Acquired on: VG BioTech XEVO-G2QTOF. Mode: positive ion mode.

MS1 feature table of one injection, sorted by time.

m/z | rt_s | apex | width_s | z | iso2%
353.166 | 216 | 2.9e2 | 1 | - | -
199.987 | 216 | 2.7e2 | 3 | - | -
130.965 | 216 | 4.2e2 | 1 | - | -
175.148 | 216 | 3.9e2 | 1 | - | -
159.966 | 216 | 2.7e2 | 0 | - | -
339.108 | 216 | 2.8e2 | 1 | - | -
197.116 | 216 | 3.7e2 | 2 | - | -
353.172 | 216 | 3.2e2 | 1 | - | -
171.150 | 216 | 3.2e2 | 2 | - | -
141.958 | 217 | 4.1e2 | 2 | - | -
197.119 | 217 | 3.1e2 | 2 | - | -
353.173 | 217 | 3.1e2 | 1 | - | -
359.171 | 217 | 2.7e2 | 2 | - | -
208.070 | 218 | 3.1e2 | 1 | - | -
509.174 | 219 | 2.9e2 | 1 | - | -
335.154 | 219 | 3.1e2 | 1 | - | -
175.118 | 219 | 3.2e2 | 1 | - | -
128.952 | 219 | 3.8e2 | 0 | - | -
191.143 | 219 | 6.4e2 | 2 | - | -
335.161 | 219 | 4.5e2 | 1 | - | -
112.018 | 220 | 3.1e2 | 1 | - | -
130.966 | 220 | 5.5e2 | 1 | - | -
427.171 | 220 | 2.8e2 | 1 | - | -
182.985 | 220 | 3.4e2 | 2 | - | -
175.151 | 220 | 3.0e2 | 1 | - | -
175.148 | 221 | 4.4e2 | 1 | - | -
597.169 | 221 | 4.4e2 | 2 | - | -
173.099 | 221 | 3.0e2 | 1 | - | -
141.959 | 221 | 3.8e2 | 1 | - | -
200.091 | 222 | 3.5e2 | 3 | - | -
154.991 | 222 | 2.8e2 | 1 | - | -
112.018 | 222 | 3.3e2 | 1 | - | -
449.111 | 223 | 4.3e2 | 1 | - | -
225.151 | 223 | 3.0e2 | 1 | - | -
104.034 | 223 | 2.8e2 | 2 | - | -
200.096 | 223 | 3.1e2 | 1 | - | -
158.003 | 223 | 5.2e2 | 1 | - | -
449.105 | 223 | 4.7e2 | 1 | 1 | -
158.001 | 223 | 3.1e2 | 1 | - | -
596.166 | 224 | 6.5e2 | 1 | - | -
159.965 | 224 | 2.8e2 | 1 | - | -
162.055 | 224 | 5.6e2 | 2 | - | -
111.022 | 224 | 4.2e2 | 1 | - | -
162.059 | 224 | 4.0e2 | 2 | - | -
141.959 | 224 | 3.8e2 | 2 | - | -
449.112 | 224 | 4.6e2 | 1 | - | -
741.220 | 224 | 4.1e2 | 1 | - | -
112.017 | 224 | 3.5e2 | 1 | - | -
112.021 | 224 | 2.8e2 | 1 | - | -
159.044 | 226 | 3.8e2 | 2 | - | -
625.175 | 226 | 2.9e2 | 1 | - | -
741.226 | 226 | 6.1e2 | 1 | - | -
361.088 | 226 | 5.4e2 | 2 | 1 | -
287.055 | 226 | 2.8e2 | 1 | - | -
207.138 | 226 | 3.8e2 | 3 | - | -
153.129 | 226 | 2.7e2 | 2 | - | -
231.050 | 226 | 5.8e2 | 2 | - | -
340.159 | 227 | 5.4e2 | 2 | - | -
353.175 | 227 | 4.0e2 | 1 | 1 | -
182.988 | 227 | 2.9e2 | 1 | - | -
361.092 | 227 | 4.3e2 | 1 | - | -
158.003 | 227 | 3.3e2 | 2 | - | -
112.017 | 227 | 3.7e2 | 3 | - | -
575.176 | 227 | 3.0e2 | 1 | - | -
236.182 | 227 | 2.6e2 | 1 | - | -
182.986 | 228 | 3.6e2 | 1 | - | -
315.131 | 228 | 4.2e2 | 1 | - | -
141.959 | 228 | 3.6e2 | 3 | - | -
159.967 | 228 | 2.7e2 | 1 | - | -
113.963 | 229 | 2.9e2 | 1 | - | -
315.135 | 229 | 5.3e2 | 1 | - | -
128.952 | 229 | 3.4e2 | 2 | - | -
169.980 | 229 | 2.7e2 | 0 | - | -
182.983 | 229 | 3.6e2 | 1 | - | -
162.097 | 230 | 4.4e2 | 1 | - | -
189.130 | 230 | 4.5e2 | 1 | - | -
432.267 | 230 | 2.9e2 | 1 | - | -
800.340 | 231 | 3.1e2 | 0 | - | -
235.182 | 231 | 4.0e2 | 1 | - | -
112.020 | 231 | 2.8e2 | 1 | - | -
189.127 | 231 | 6.1e2 | 3 | - | -
162.094 | 231 | 5.2e2 | 2 | - | -
154.988 | 231 | 3.1e2 | 1 | - | -
425.159 | 231 | 6.3e2 | 1 | - | -
151.076 | 231 | 5.4e2 | 2 | - | -
310.643 | 231 | 3.5e2 | 1 | - | -
351.179 | 231 | 2.9e2 | 1 | - | -
369.191 | 231 | 5.1e2 | 2 | - | -
109.065 | 231 | 4.5e2 | 2 | - | -
279.093 | 231 | 3.7e2 | 1 | - | -
318.139 | 231 | 3.2e2 | 1 | - | -
130.007 | 232 | 2.9e2 | 1 | - | -
130.966 | 232 | 5.3e2 | 12 | - | -
130.969 | 232 | 4.4e2 | 1 | - | -
425.166 | 232 | 2.9e2 | 1 | - | -
109.063 | 232 | 3.2e2 | 1 | - | -
158.003 | 232 | 3.6e2 | 1 | - | -
425.158 | 232 | 3.5e2 | 1 | - | -
800.354 | 232 | 2.9e2 | 0 | - | -
207.066 | 233 | 2.9e2 | 1 | - | -
141.958 | 233 | 4.0e2 | 5 | - | -
741.231 | 234 | 2.7e2 | 1 | - | -
207.137 | 234 | 4.4e2 | 1 | - | -
169.979 | 235 | 3.4e2 | 1 | - | -
154.989 | 235 | 2.9e2 | 3 | - | -
199.987 | 236 | 3.1e2 | 4 | - | -
159.966 | 236 | 3.0e2 | 2 | - | -
182.982 | 236 | 3.2e2 | 1 | - | -
113.964 | 236 | 3.0e2 | 1 | - | -
141.962 | 237 | 2.9e2 | 1 | - | -
128.950 | 237 | 4.3e2 | 1 | - | -
158.002 | 237 | 4.2e2 | 5 | - | -
171.149 | 237 | 2.8e2 | 3 | - | -
182.985 | 237 | 3.1e2 | 1 | - | -
435.118 | 238 | 4.7e2 | 2 | - | -
617.143 | 238 | 2.9e2 | 1 | - | -
186.959 | 239 | 5.6e2 | 1 | - | -
617.131 | 239 | 3.3e2 | 1 | - | -
440.108 | 239 | 3.0e2 | 1 | - | -
171.994 | 239 | 2.7e2 | 2 | - | -
167.108 | 240 | 3.7e2 | 0 | - | -
167.104 | 240 | 4.9e2 | 1 | - | -
226.152 | 240 | 4.0e2 | 1 | - | -
130.065 | 240 | 6.0e2 | 3 | - | -
205.044 | 240 | 3.8e2 | 1 | - | -
223.135 | 240 | 5.8e2 | 2 | - | -
107.086 | 240 | 4.8e2 | 2 | 1 | -
177.048 | 240 | 3.4e2 | 1 | - | -
205.047 | 240 | 3.9e2 | 2 | - | -
151.075 | 240 | 3.0e2 | 2 | - | -
179.142 | 241 | 3.6e2 | 1 | - | -
123.080 | 241 | 3.6e2 | 3 | - | -
441.114 | 241 | 2.9e2 | 1 | 1 | -
208.140 | 241 | 5.9e2 | 2 | - | -
147.117 | 241 | 4.6e2 | 2 | - | -
149.097 | 241 | 5.0e2 | 2 | - | -
141.960 | 241 | 4.3e2 | 2 | - | -
167.107 | 241 | 3.8e2 | 1 | - | -
123.082 | 241 | 2.8e2 | 1 | - | -
240.066 | 241 | 3.1e2 | 1 | - | -
169.980 | 241 | 3.0e2 | 1 | - | -
128.951 | 242 | 3.1e2 | 2 | - | -
160.078 | 244 | 4.3e2 | 1 | - | -
219.102 | 244 | 4.8e2 | 2 | - | -
182.984 | 244 | 3.1e2 | 3 | - | -
199.986 | 244 | 3.0e2 | 2 | - | -
206.082 | 244 | 4.4e2 | 3 | - | -
579.172 | 245 | 3.9e2 | 1 | - | -
279.095 | 245 | 2.9e2 | 2 | - | -
199.990 | 245 | 3.2e2 | 2 | - | -
182.989 | 247 | 4.7e2 | 2 | - | -
141.958 | 247 | 4.0e2 | 5 | - | -
186.953 | 247 | 5.1e2 | 2 | - | -
128.951 | 247 | 3.3e2 | 2 | - | -
130.967 | 247 | 5.9e2 | 13 | - | -
169.979 | 247 | 3.4e2 | 0 | - | -
191.144 | 248 | 2.8e2 | 1 | - | -
112.018 | 248 | 4.5e2 | 3 | - | -
141.961 | 248 | 4.1e2 | 1 | - | -
237.113 | 249 | 3.7e2 | 2 | - | -
347.123 | 249 | 3.0e2 | 2 | - | -
182.984 | 249 | 3.4e2 | 2 | - | -
325.108 | 249 | 3.0e2 | 0 | - | -
355.114 | 249 | 5.0e2 | 1 | - | -
171.993 | 249 | 3.3e2 | 2 | - | -
355.118 | 250 | 4.1e2 | 1 | - | -
158.003 | 250 | 5.7e2 | 5 | - | -
128.951 | 250 | 4.2e2 | 1 | - | -
169.977 | 251 | 2.8e2 | 1 | - | -
457.116 | 251 | 3.6e2 | 2 | - | -
425.161 | 251 | 2.7e2 | 1 | - | -
355.122 | 251 | 3.5e2 | 2 | - | -
512.210 | 252 | 5.7e2 | 2 | - | -
199.989 | 252 | 2.7e2 | 3 | - | -
512.203 | 252 | 4.0e2 | 2 | - | -
182.986 | 252 | 3.3e2 | 1 | - | -
207.140 | 253 | 6.3e2 | 2 | - | -
224.070 | 253 | 3.5e2 | 1 | - | -
323.995 | 253 | 2.9e2 | 1 | - | -
141.959 | 253 | 5.7e2 | 1 | - | -
112.018 | 253 | 4.0e2 | 1 | - | -
325.108 | 253 | 3.6e2 | 2 | - | -
353.172 | 253 | 4.8e2 | 2 | - | -
113.963 | 253 | 3.0e2 | 1 | - | -
209.156 | 253 | 3.7e2 | 1 | - | -
325.103 | 254 | 4.0e2 | 1 | - | -
350.015 | 254 | 3.4e2 | 1 | - | -
176.043 | 254 | 5.9e2 | 1 | - | -
363.069 | 254 | 4.1e2 | 1 | - | -
721.252 | 254 | 3.8e2 | 1 | - | -
363.064 | 254 | 3.7e2 | 1 | - | -
350.010 | 254 | 6.3e2 | 4 | - | -
1415.246 | 254 | 2.8e2 | 1 | - | -
392.045 | 254 | 5.0e2 | 2 | - | -
380.045 | 254 | 4.5e2 | 1 | - | -
699.192 | 254 | 3.9e2 | 1 | - | -
527.101 | 254 | 2.7e2 | 1 | - | -
1074.158 | 254 | 4.6e2 | 1 | - | -
363.073 | 254 | 4.5e2 | 2 | - | -
736.090 | 254 | 3.7e2 | 3 | - | -
703.142 | 254 | 3.5e2 | 2 | - | -
705.124 | 254 | 3.3e2 | 1 | - | -
1076.158 | 255 | 5.0e2 | 2 | 1 | -
1076.174 | 255 | 5.7e2 | 2 | - | -
681.170 | 255 | 3.2e2 | 1 | - | -
209.153 | 255 | 3.0e2 | 1 | - | -
176.039 | 255 | 3.0e2 | 2 | - | -
737.082 | 255 | 2.8e2 | 2 | - | -
372.131 | 255 | 3.0e2 | 1 | - | -
987.205 | 255 | 2.8e2 | 2 | - | -
679.147 | 255 | 6.2e2 | 1 | 1 | -
392.040 | 255 | 5.0e2 | 1 | - | -
386.137 | 255 | 3.0e2 | 1 | - | -
545.136 | 255 | 3.0e2 | 1 | - | -
355.072 | 255 | 3.0e2 | 1 | - | -
633.107 | 255 | 2.9e2 | 2 | - | -
373.074 | 255 | 2.8e2 | 2 | - | -
324.079 | 255 | 2.7e2 | 2 | - | -
339.072 | 255 | 5.2e2 | 2 | - | -
1415.247 | 255 | 4.5e2 | 1 | 1 | 50
503.123 | 255 | 3.3e2 | 1 | - | -
347.095 | 255 | 3.1e2 | 0 | - | -
315.133 | 255 | 2.9e2 | 1 | - | -
383.114 | 255 | 5.8e2 | 3 | - | -
342.092 | 255 | 4.3e2 | 2 | - | -
1077.171 | 255 | 3.7e2 | 2 | - | -
681.160 | 255 | 3.7e2 | 1 | - | -
391.064 | 255 | 3.5e2 | 3 | - | -
386.153 | 255 | 3.0e2 | 1 | - | -
734.079 | 255 | 2.7e2 | 2 | - | -
331.120 | 255 | 5.7e2 | 2 | - | -
518.142 | 255 | 3.6e2 | 1 | - | -
158.005 | 255 | 2.9e2 | 1 | - | -
356.072 | 255 | 2.8e2 | 1 | - | -
680.160 | 255 | 3.8e2 | 2 | - | -
436.032 | 255 | 5.3e2 | 1 | - | -
513.109 | 255 | 3.5e2 | 1 | - | -
513.102 | 256 | 5.3e2 | 2 | - | -
226.085 | 256 | 4.9e2 | 1 | - | -
342.086 | 256 | 3.8e2 | 1 | - | -
141.962 | 256 | 2.9e2 | 1 | - | -
347.103 | 256 | 2.6e2 | 1 | - | -
176.045 | 256 | 5.1e2 | 2 | - | -
1074.168 | 256 | 4.3e2 | 1 | - | -
386.147 | 256 | 4.1e2 | 1 | - | -
147.045 | 256 | 3.8e2 | 4 | - | -
545.128 | 256 | 3.7e2 | 1 | - | -
703.159 | 256 | 3.4e2 | 2 | 1 | -
179.068 | 256 | 3.0e2 | 3 | - | -
147.076 | 256 | 2.9e2 | 0 | - | -
209.044 | 256 | 2.7e2 | 1 | - | -
719.119 | 256 | 5.0e2 | 1 | - | -
347.096 | 256 | 3.1e2 | 1 | - | -
381.041 | 256 | 2.9e2 | 2 | - | -
436.041 | 256 | 3.8e2 | 2 | - | -
231.063 | 256 | 3.7e2 | 2 | - | -
335.172 | 257 | 2.9e2 | 1 | - | -
703.152 | 257 | 2.8e2 | 1 | - | -
355.066 | 257 | 3.4e2 | 3 | - | -
425.164 | 257 | 3.1e2 | 1 | - | -
436.028 | 257 | 3.1e2 | 2 | - | -
457.115 | 257 | 6.5e2 | 1 | - | -
436.181 | 257 | 4.9e2 | 2 | - | -
331.125 | 257 | 3.1e2 | 1 | - | -
113.963 | 257 | 3.5e2 | 1 | - | -
186.954 | 257 | 5.0e2 | 2 | - | -
649.123 | 257 | 2.9e2 | 1 | - | -
464.221 | 257 | 4.8e2 | 1 | 1 | -
383.110 | 257 | 4.1e2 | 1 | - | -
436.176 | 257 | 5.9e2 | 1 | - | -
130.966 | 257 | 3.9e2 | 1 | - | -
395.013 | 258 | 3.4e2 | 1 | - | -
279.098 | 258 | 2.6e2 | 1 | - | -
573.274 | 258 | 4.7e2 | 2 | - | -
182.983 | 258 | 3.9e2 | 1 | - | -
239.087 | 258 | 3.0e2 | 1 | - | -
207.140 | 258 | 5.5e2 | 3 | - | -
513.103 | 258 | 3.1e2 | 1 | - | -
130.050 | 258 | 3.4e2 | 1 | - | -
229.976 | 259 | 6.0e2 | 1 | - | -
383.113 | 259 | 5.0e2 | 2 | - | -
513.099 | 259 | 3.8e2 | 1 | - | -
331.128 | 259 | 3.5e2 | 1 | - | -
573.281 | 259 | 2.9e2 | 1 | - | -
736.079 | 259 | 2.7e2 | 1 | - | -
372.131 | 259 | 4.1e2 | 1 | - | -
391.067 | 259 | 2.9e2 | 3 | - | -
386.148 | 259 | 6.3e2 | 2 | - | -
734.080 | 259 | 5.6e2 | 2 | - | -
395.012 | 259 | 5.3e2 | 1 | 1 | -
182.987 | 259 | 4.6e2 | 1 | - | -
719.118 | 259 | 4.5e2 | 2 | - | -
679.152 | 259 | 3.9e2 | 3 | - | -
513.105 | 259 | 3.5e2 | 2 | 1 | -
698.197 | 259 | 4.9e2 | 1 | - | -
163.038 | 259 | 3.6e2 | 1 | - | -
470.186 | 259 | 3.2e2 | 0 | - | -
335.159 | 260 | 6.0e2 | 1 | - | -
381.042 | 260 | 4.0e2 | 2 | - | -
342.089 | 260 | 3.2e2 | 1 | - | -
130.970 | 260 | 3.0e2 | 1 | - | -
397.011 | 260 | 2.7e2 | 1 | - | -
176.041 | 260 | 4.6e2 | 1 | - | -
394.998 | 260 | 3.3e2 | 1 | - | -
224.069 | 260 | 2.9e2 | 1 | - | -
380.045 | 260 | 4.7e2 | 2 | - | -
649.140 | 260 | 3.6e2 | 2 | - | -
735.070 | 260 | 4.1e2 | 1 | - | -
226.082 | 260 | 3.4e2 | 3 | - | -
335.171 | 260 | 3.4e2 | 1 | - | -
331.119 | 260 | 3.5e2 | 2 | - | -
141.959 | 260 | 4.3e2 | 2 | - | -
649.130 | 261 | 4.3e2 | 2 | - | -
199.987 | 261 | 2.8e2 | 2 | - | -
559.204 | 261 | 3.0e2 | 2 | 1 | -
182.987 | 261 | 3.4e2 | 3 | - | -
113.963 | 261 | 2.8e2 | 1 | - | -
383.113 | 262 | 2.8e2 | 1 | - | -
517.130 | 262 | 4.9e2 | 2 | - | -
339.077 | 262 | 4.0e2 | 1 | - | -
331.115 | 262 | 3.0e2 | 1 | - | -
171.995 | 262 | 3.0e2 | 1 | - | -
325.061 | 262 | 2.9e2 | 1 | - | -
158.005 | 263 | 3.3e2 | 1 | - | -
182.983 | 263 | 3.2e2 | 4 | - | -
379.049 | 263 | 4.9e2 | 0 | - | -
648.145 | 263 | 3.4e2 | 1 | - | -
169.977 | 263 | 3.2e2 | 1 | - | -
217.105 | 264 | 3.5e2 | 1 | - | -
154.990 | 264 | 3.0e2 | 1 | - | -
340.078 | 264 | 6.5e2 | 2 | - | -
339.074 | 264 | 4.1e2 | 2 | - | -
469.184 | 264 | 4.6e2 | 1 | - | -
517.133 | 264 | 3.6e2 | 1 | - | -
325.055 | 264 | 3.4e2 | 3 | - | -
171.149 | 264 | 2.9e2 | 1 | - | -
154.993 | 265 | 3.0e2 | 1 | - | -
341.077 | 265 | 3.0e2 | 1 | - | -
208.074 | 265 | 3.8e2 | 0 | - | -
112.019 | 265 | 3.5e2 | 1 | - | -
156.968 | 266 | 3.1e2 | 1 | - | -
648.127 | 266 | 5.4e2 | 1 | 1 | -
169.977 | 266 | 3.1e2 | 2 | - | -
154.991 | 267 | 2.8e2 | 5 | - | -
335.061 | 267 | 6.4e2 | 3 | - | -
340.075 | 267 | 3.1e2 | 1 | - | -
113.965 | 267 | 2.8e2 | 2 | - | -
317.050 | 267 | 4.7e2 | 1 | - | -
158.003 | 267 | 3.9e2 | 2 | - | -
541.192 | 268 | 3.4e2 | 2 | - | -
133.101 | 268 | 5.5e2 | 1 | - | -
231.051 | 268 | 3.7e2 | 0 | - | -
209.156 | 268 | 5.9e2 | 3 | - | -
182.985 | 268 | 3.2e2 | 3 | - | -
559.207 | 268 | 3.8e2 | 1 | - | -
182.081 | 268 | 3.0e2 | 2 | - | -
128.951 | 269 | 4.5e2 | 1 | - | -
141.959 | 269 | 5.1e2 | 2 | - | -
112.018 | 269 | 4.2e2 | 1 | - | -
237.110 | 269 | 6.5e2 | 1 | - | -
182.991 | 269 | 3.1e2 | 1 | - | -
279.094 | 270 | 2.8e2 | 1 | 1 | -
171.995 | 270 | 3.6e2 | 1 | - | -
182.984 | 270 | 3.1e2 | 2 | - | -
171.150 | 270 | 3.4e2 | 1 | - | -
207.135 | 271 | 4.0e2 | 0 | - | -
191.147 | 271 | 3.9e2 | 1 | - | -
747.328 | 271 | 3.1e2 | 1 | - | -
169.978 | 271 | 2.8e2 | 2 | - | -
209.155 | 272 | 5.6e2 | 2 | - | -
648.121 | 272 | 2.8e2 | 1 | - | -
648.126 | 272 | 3.0e2 | 1 | - | -
171.148 | 272 | 2.9e2 | 1 | - | -
472.166 | 273 | 3.3e2 | 2 | - | -
335.057 | 273 | 3.2e2 | 1 | - | -
154.988 | 273 | 3.1e2 | 1 | - | -
176.110 | 274 | 5.1e2 | 2 | - | -
425.159 | 274 | 3.1e2 | 1 | - | -
409.184 | 274 | 3.1e2 | 2 | - | -
182.986 | 274 | 3.5e2 | 2 | - | -
130.969 | 274 | 3.3e2 | 1 | - | -
425.154 | 275 | 3.6e2 | 1 | - | -
199.989 | 275 | 3.4e2 | 2 | - | -
113.964 | 275 | 3.2e2 | 1 | - | -
165.127 | 275 | 4.4e2 | 2 | - | -
207.139 | 275 | 4.6e2 | 2 | - | -
236.169 | 275 | 2.7e2 | 1 | - | -
112.018 | 275 | 4.5e2 | 1 | - | -
169.980 | 275 | 3.0e2 | 0 | - | -
141.959 | 276 | 4.6e2 | 3 | - | -
339.074 | 276 | 3.4e2 | 1 | - | -
199.987 | 276 | 3.4e2 | 1 | - | -
237.116 | 277 | 5.6e2 | 1 | - | -
189.093 | 277 | 2.8e2 | 1 | - | -
169.981 | 277 | 2.8e2 | 0 | - | -
154.991 | 278 | 3.4e2 | 1 | - | -
335.062 | 278 | 3.0e2 | 1 | - | -
388.161 | 278 | 4.3e2 | 2 | - | -
409.164 | 278 | 2.7e2 | 1 | - | -
158.000 | 278 | 2.8e2 | 2 | - | -
